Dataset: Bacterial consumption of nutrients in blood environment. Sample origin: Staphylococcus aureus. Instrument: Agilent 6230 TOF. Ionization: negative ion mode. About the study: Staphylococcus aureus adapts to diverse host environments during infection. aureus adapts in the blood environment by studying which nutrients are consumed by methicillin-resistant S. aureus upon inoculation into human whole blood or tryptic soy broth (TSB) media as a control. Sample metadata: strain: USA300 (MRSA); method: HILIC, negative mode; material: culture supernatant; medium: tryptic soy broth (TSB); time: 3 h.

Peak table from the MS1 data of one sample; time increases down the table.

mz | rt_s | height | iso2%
156.924 | 193 | 7.5e3 | -
275.063 | 193 | 7.5e3 | -
535.249 | 193 | 7.2e3 | -
835.319 | 193 | 6.9e3 | -
451.134 | 193 | 6.8e3 | -
909.466 | 193 | 6.8e3 | -
258.054 | 193 | 6.7e3 | -
528.242 | 193 | 6.5e3 | -
211.030 | 193 | 6.4e3 | -
351.088 | 194 | 2.8e4 | -
273.105 | 194 | 1.5e4 | -
273.054 | 194 | 1.2e4 | -
273.138 | 194 | 1.2e4 | -
313.113 | 194 | 1.1e4 | -
416.137 | 194 | 1.1e4 | -
380.105 | 194 | 1.1e4 | -
181.023 | 194 | 8.5e3 | -
232.941 | 194 | 7.6e3 | -
471.274 | 194 | 7.3e3 | -
235.042 | 194 | 7.3e3 | -
164.011 | 194 | 7.3e3 | -
274.885 | 194 | 6.9e3 | -
348.168 | 195 | 3.9e4 | -
409.118 | 195 | 2.1e4 | -
1066.927 | 195 | 1.8e4 | -
505.182 | 195 | 1.4e4 | -
448.159 | 195 | 1.2e4 | -
256.060 | 195 | 1.2e4 | -
456.169 | 195 | 1.2e4 | -
571.496 | 195 | 1.1e4 | 51
92.927 | 195 | 9.3e3 | -
353.133 | 195 | 9.1e3 | -
472.168 | 195 | 8.5e3 | -
360.121 | 195 | 7.8e3 | -
397.103 | 195 | 7.6e3 | -
1021.581 | 195 | 7.5e3 | -
1037.979 | 195 | 6.6e3 | -
969.295 | 195 | 6.4e3 | -
497.194 | 195 | 6.4e3 | -
443.173 | 195 | 6.1e3 | -
497.297 | 195 | 6.0e3 | -
242.050 | 196 | 5.1e4 | -
226.038 | 196 | 3.6e4 | -
751.361 | 196 | 3.3e4 | -
350.172 | 196 | 2.2e4 | -
849.338 | 196 | 1.7e4 | -
390.128 | 196 | 1.7e4 | -
373.128 | 196 | 1.7e4 | -
512.199 | 196 | 1.4e4 | -
301.138 | 196 | 1.4e4 | -
229.043 | 196 | 1.3e4 | -
409.212 | 196 | 1.3e4 | -
102.956 | 196 | 1.2e4 | -
318.104 | 196 | 9.4e3 | -
410.165 | 196 | 9.3e3 | -
396.146 | 196 | 9.1e3 | -
331.148 | 196 | 9.0e3 | -
394.142 | 196 | 8.3e3 | -
427.088 | 196 | 8.2e3 | -
374.132 | 196 | 7.4e3 | -
450.155 | 196 | 7.2e3 | -
720.325 | 196 | 6.9e3 | -
871.322 | 196 | 6.7e3 | -
303.146 | 196 | 6.2e3 | -
459.167 | 196 | 6.1e3 | -
653.302 | 196 | 6.0e3 | -
234.988 | 197 | 2.3e4 | -
136.972 | 197 | 1.6e4 | -
391.127 | 197 | 1.4e4 | -
1060.567 | 197 | 1.3e4 | -
317.103 | 197 | 1.2e4 | -
212.016 | 197 | 1.1e4 | -
165.027 | 197 | 1.1e4 | -
335.080 | 197 | 1.1e4 | -
218.034 | 197 | 1.0e4 | -
507.218 | 197 | 9.9e3 | -
412.175 | 197 | 7.0e3 | -
382.126 | 197 | 6.8e3 | -
470.190 | 197 | 6.6e3 | -
299.097 | 197 | 6.2e3 | -
452.171 | 197 | 6.1e3 | -
364.188 | 198 | 3.6e4 | -
393.118 | 198 | 2.8e4 | -
341.108 | 198 | 2.3e4 | -
496.178 | 198 | 1.9e4 | -
289.071 | 198 | 1.8e4 | -
312.060 | 198 | 1.8e4 | -
420.161 | 198 | 1.7e4 | -
349.162 | 198 | 1.3e4 | -
584.165 | 198 | 1.2e4 | -
414.165 | 198 | 7.9e3 | -
488.183 | 198 | 7.7e3 | -
358.186 | 199 | 2.1e4 | -
422.146 | 199 | 1.9e4 | -
252.056 | 199 | 1.8e4 | -
510.175 | 199 | 1.2e4 | -
260.086 | 199 | 1.2e4 | -
315.114 | 199 | 1.2e4 | -
406.174 | 199 | 1.1e4 | -
247.055 | 199 | 9.5e3 | -
519.198 | 199 | 8.4e3 | -
408.176 | 199 | 7.7e3 | -
444.169 | 199 | 7.6e3 | -
248.038 | 199 | 7.0e3 | -
428.158 | 199 | 6.4e3 | -
652.300 | 199 | 6.2e3 | -
330.118 | 199 | 6.1e3 | -
264.073 | 200 | 2.5e4 | -
367.131 | 200 | 2.1e4 | -
381.143 | 200 | 1.9e4 | -
369.139 | 200 | 1.7e4 | -
442.163 | 200 | 1.7e4 | -
679.003 | 200 | 1.5e4 | -
329.120 | 200 | 1.4e4 | -
320.086 | 200 | 1.2e4 | -
326.076 | 200 | 8.3e3 | -
413.162 | 200 | 7.8e3 | -
464.174 | 200 | 7.5e3 | -
403.130 | 200 | 7.3e3 | -
776.981 | 200 | 6.6e3 | -
798.964 | 200 | 6.5e3 | -
214.011 | 200 | 6.2e3 | -
248.041 | 200 | 6.1e3 | -
486.183 | 201 | 3.9e4 | -
573.253 | 201 | 1.4e4 | -
617.003 | 201 | 1.2e4 | -
266.073 | 201 | 1.1e4 | -
614.271 | 201 | 7.8e3 | -
595.212 | 201 | 7.3e3 | -
334.147 | 201 | 6.5e3 | -
657.019 | 202 | 2.0e4 | -
568.156 | 202 | 1.7e4 | -
441.033 | 202 | 1.7e4 | -
415.150 | 202 | 1.6e4 | -
416.143 | 202 | 1.0e4 | -
489.257 | 202 | 9.8e3 | -
383.117 | 202 | 9.3e3 | -
653.286 | 202 | 9.3e3 | -
669.252 | 202 | 8.8e3 | -
667.298 | 202 | 8.8e3 | -
611.243 | 202 | 8.7e3 | -
357.121 | 202 | 7.7e3 | -
559.044 | 203 | 3.4e4 | -
730.258 | 203 | 1.2e4 | -
613.274 | 203 | 1.0e4 | -
606.177 | 203 | 9.0e3 | -
513.120 | 203 | 8.7e3 | -
623.199 | 203 | 7.2e3 | -
400.161 | 203 | 6.6e3 | -
319.085 | 203 | 6.4e3 | -
686.157 | 204 | 5.1e4 | 11
579.207 | 204 | 4.2e4 | 20
507.075 | 204 | 2.6e4 | -
1021.123 | 204 | 1.4e4 | -
538.148 | 204 | 1.4e4 | -
603.229 | 204 | 1.3e4 | -
688.336 | 204 | 1.1e4 | -
695.263 | 204 | 9.8e3 | -
923.141 | 204 | 9.8e3 | -
655.232 | 204 | 9.6e3 | -
806.111 | 204 | 9.2e3 | -
575.061 | 204 | 7.7e3 | -
565.031 | 204 | 7.1e3 | -
629.240 | 204 | 6.1e3 | -
385.137 | 205 | 1.4e4 | -
709.252 | 205 | 1.2e4 | -
499.042 | 205 | 1.2e4 | -
625.205 | 205 | 1.0e4 | -
959.111 | 205 | 6.8e3 | -
671.325 | 205 | 6.1e3 | -
537.161 | 206 | 1.5e4 | -
861.141 | 206 | 1.1e4 | -
660.230 | 206 | 9.2e3 | -
635.242 | 206 | 8.7e3 | -
700.287 | 206 | 8.6e3 | -
691.275 | 207 | 1.3e4 | -
431.135 | 207 | 6.6e3 | -
901.159 | 208 | 4.6e4 | -
1037.982 | 208 | 7.0e3 | -
782.204 | 209 | 3.6e4 | -
840.163 | 209 | 1.4e4 | -
260.089 | 209 | 9.3e3 | -
617.239 | 209 | 8.5e3 | -
1028.272 | 209 | 8.3e3 | -
871.171 | 209 | 7.7e3 | -
833.393 | 209 | 6.7e3 | -
681.205 | 209 | 6.1e3 | -
841.159 | 210 | 2.0e4 | -
214.081 | 210 | 1.0e4 | -
545.200 | 210 | 8.6e3 | -
844.427 | 211 | 8.5e3 | -
787.189 | 212 | 1.3e4 | 44
480.088 | 212 | 8.4e3 | -
581.203 | 212 | 6.9e3 | -
1145.800 | 212 | 6.2e3 | -
487.036 | 212 | 6.2e3 | -
571.268 | 213 | 3.7e4 | -
1145.299 | 213 | 2.8e4 | 21
634.256 | 213 | 2.0e4 | -
819.199 | 213 | 1.1e4 | -
987.336 | 213 | 9.5e3 | -
741.183 | 214 | 4.7e4 | 46
839.159 | 214 | 4.4e4 | -
803.182 | 214 | 2.3e4 | 21
809.170 | 214 | 1.1e4 | 45
831.386 | 215 | 4.1e4 | -
459.044 | 215 | 2.4e4 | -
477.011 | 215 | 9.9e3 | -
447.071 | 216 | 2.0e4 | -
515.059 | 216 | 7.7e3 | -
523.089 | 217 | 2.3e4 | -
603.171 | 217 | 1.6e4 | -
780.163 | 217 | 1.2e4 | -
700.301 | 217 | 8.3e3 | -
711.257 | 217 | 7.5e3 | -
670.329 | 218 | 1.5e4 | -
654.304 | 218 | 1.2e4 | -
748.301 | 218 | 1.1e4 | -
446.078 | 218 | 9.5e3 | -
835.120 | 218 | 6.7e3 | -
837.116 | 218 | 6.5e3 | -
897.118 | 218 | 6.4e3 | -
620.241 | 218 | 6.3e3 | -
656.317 | 219 | 8.6e3 | -
513.116 | 219 | 7.6e3 | -
497.044 | 220 | 3.3e4 | -
513.060 | 220 | 1.8e4 | -
441.033 | 220 | 1.2e4 | -
635.252 | 220 | 1.1e4 | -
435.043 | 221 | 3.2e4 | 67
716.322 | 221 | 2.2e4 | -
406.116 | 221 | 1.9e4 | -
603.240 | 221 | 1.2e4 | -
555.001 | 221 | 1.2e4 | -
602.246 | 221 | 1.1e4 | -
615.257 | 221 | 9.6e3 | -
923.324 | 221 | 8.4e3 | -
985.324 | 221 | 8.4e3 | -
557.001 | 221 | 7.9e3 | -
589.221 | 221 | 7.8e3 | -
240.989 | 221 | 6.8e3 | -
706.298 | 221 | 6.6e3 | -
328.117 | 222 | 4.0e4 | -
865.367 | 222 | 3.4e4 | 20
355.131 | 222 | 8.9e3 | -
503.031 | 222 | 8.5e3 | -
537.260 | 222 | 7.8e3 | -
499.183 | 222 | 7.2e3 | -
823.553 | 223 | 3.4e4 | 15
815.342 | 223 | 1.3e4 | -
314.101 | 223 | 1.2e4 | -
248.038 | 223 | 6.5e3 | -
406.184 | 224 | 2.8e4 | -
442.162 | 224 | 2.1e4 | -
420.193 | 224 | 1.3e4 | -
308.099 | 224 | 1.1e4 | -
365.092 | 224 | 1.1e4 | -
547.241 | 224 | 7.0e3 | -
705.292 | 224 | 6.7e3 | -
261.054 | 225 | 5.2e4 | -
263.055 | 225 | 3.5e4 | -
455.244 | 225 | 1.5e4 | -
371.144 | 225 | 6.8e3 | -
309.090 | 226 | 2.9e4 | -
226.038 | 226 | 2.0e4 | -
363.172 | 226 | 1.5e4 | -
613.263 | 226 | 1.4e4 | -
622.238 | 226 | 1.3e4 | -
265.059 | 226 | 1.2e4 | -
450.214 | 226 | 1.0e4 | -
339.123 | 226 | 1.0e4 | -
153.867 | 226 | 9.9e3 | -
713.369 | 226 | 9.3e3 | -
157.009 | 226 | 7.7e3 | -
399.154 | 227 | 3.3e4 | -
155.011 | 227 | 1.7e4 | -
311.081 | 227 | 1.6e4 | -
335.077 | 227 | 9.2e3 | -
155.864 | 227 | 6.8e3 | -
787.387 | 227 | 6.6e3 | -
342.165 | 228 | 4.3e4 | -
89.024 | 228 | 3.9e4 | -
137.890 | 228 | 2.3e4 | -
583.210 | 228 | 1.8e4 | -
401.153 | 228 | 1.6e4 | -
133.012 | 228 | 1.0e4 | -
271.074 | 228 | 9.8e3 | -
513.234 | 228 | 9.7e3 | -
303.144 | 228 | 9.0e3 | -
448.219 | 228 | 8.6e3 | -
456.242 | 228 | 8.3e3 | -
360.117 | 228 | 6.9e3 | -
333.102 | 228 | 6.9e3 | -
779.329 | 228 | 6.7e3 | -
264.060 | 228 | 6.6e3 | -
621.230 | 229 | 3.7e4 | -
378.205 | 229 | 2.8e4 | -
329.130 | 229 | 2.0e4 | -
582.217 | 229 | 1.3e4 | -
369.129 | 229 | 1.3e4 | -
701.166 | 229 | 1.2e4 | -
312.189 | 229 | 1.1e4 | -
337.146 | 229 | 1.1e4 | -
271.125 | 229 | 9.5e3 | -
485.223 | 229 | 8.3e3 | -
1021.594 | 229 | 7.5e3 | -
326.115 | 229 | 6.8e3 | -
204.971 | 229 | 6.6e3 | -
328.217 | 229 | 6.5e3 | -
434.151 | 229 | 6.5e3 | -
623.208 | 229 | 6.3e3 | -
424.182 | 230 | 2.2e4 | -
817.444 | 230 | 2.1e4 | -
533.216 | 230 | 1.8e4 | -
535.218 | 230 | 8.8e3 | -
763.171 | 230 | 8.1e3 | -
235.038 | 230 | 7.7e3 | -
649.201 | 230 | 7.2e3 | -
138.889 | 230 | 7.0e3 | -
612.263 | 231 | 3.4e4 | -
415.216 | 231 | 3.0e4 | -
643.212 | 231 | 2.4e4 | -
273.136 | 231 | 1.3e4 | -
465.218 | 231 | 8.2e3 | -
321.096 | 231 | 8.2e3 | -
423.178 | 231 | 7.7e3 | -
335.082 | 231 | 7.4e3 | -
584.222 | 231 | 7.2e3 | -
430.228 | 231 | 7.0e3 | -
279.135 | 232 | 1.1e4 | -
559.291 | 232 | 1.1e4 | -
317.108 | 232 | 1.1e4 | -
361.155 | 232 | 9.5e3 | -
430.186 | 232 | 9.1e3 | -
252.031 | 232 | 8.3e3 | -
1021.626 | 232 | 7.9e3 | -
225.009 | 233 | 4.5e4 | -
189.033 | 233 | 1.9e4 | -
154.927 | 233 | 1.5e4 | -
470.196 | 233 | 1.2e4 | -
451.216 | 233 | 1.1e4 | -
818.451 | 233 | 1.0e4 | -
354.127 | 233 | 1.0e4 | -
303.029 | 233 | 6.9e3 | -
124.995 | 233 | 6.4e3 | -
581.210 | 234 | 4.0e4 | -
507.242 | 234 | 2.5e4 | -
102.956 | 234 | 2.3e4 | -
419.124 | 234 | 2.0e4 | -
269.038 | 234 | 1.8e4 | -
140.985 | 234 | 1.7e4 | -
591.244 | 234 | 1.7e4 | -
723.365 | 234 | 1.5e4 | -
351.095 | 234 | 1.5e4 | -
357.111 | 234 | 1.1e4 | -
432.179 | 234 | 1.1e4 | -
383.148 | 234 | 1.0e4 | -
375.189 | 234 | 9.8e3 | -
521.219 | 234 | 9.7e3 | -
487.211 | 234 | 9.4e3 | -
271.122 | 234 | 9.4e3 | -
454.186 | 234 | 9.3e3 | -
639.171 | 234 | 8.8e3 | -
562.270 | 234 | 8.7e3 | -
403.145 | 234 | 8.0e3 | -
560.285 | 234 | 7.7e3 | -
359.087 | 234 | 7.7e3 | -
548.287 | 234 | 7.4e3 | -
335.153 | 234 | 6.5e3 | -
156.924 | 234 | 6.1e3 | -
420.130 | 235 | 2.4e4 | -
497.297 | 235 | 1.3e4 | -
652.295 | 235 | 1.2e4 | -
587.260 | 235 | 1.1e4 | -
324.116 | 235 | 9.7e3 | -
310.099 | 235 | 9.2e3 | -
466.159 | 235 | 8.8e3 | -
326.121 | 235 | 8.6e3 | -
641.166 | 235 | 6.7e3 | -
627.556 | 235 | 6.3e3 | -
417.114 | 236 | 3.1e4 | -
329.135 | 236 | 2.4e4 | -
332.061 | 236 | 1.2e4 | -
411.111 | 236 | 8.2e3 | -
659.230 | 236 | 7.6e3 | -
300.054 | 236 | 7.1e3 | -
592.260 | 236 | 7.1e3 | -
388.192 | 237 | 1.8e4 | -
301.120 | 237 | 1.1e4 | -
303.151 | 237 | 9.1e3 | -
460.172 | 237 | 7.6e3 | -
146.962 | 238 | 9.3e3 | -
182.031 | 238 | 8.6e3 | -
510.239 | 238 | 6.1e3 | -
119.035 | 239 | 3.9e4 | -
464.156 | 239 | 1.7e4 | -
540.258 | 239 | 1.5e4 | -
436.204 | 239 | 1.3e4 | -
420.194 | 239 | 1.3e4 | -
316.116 | 239 | 8.8e3 | -
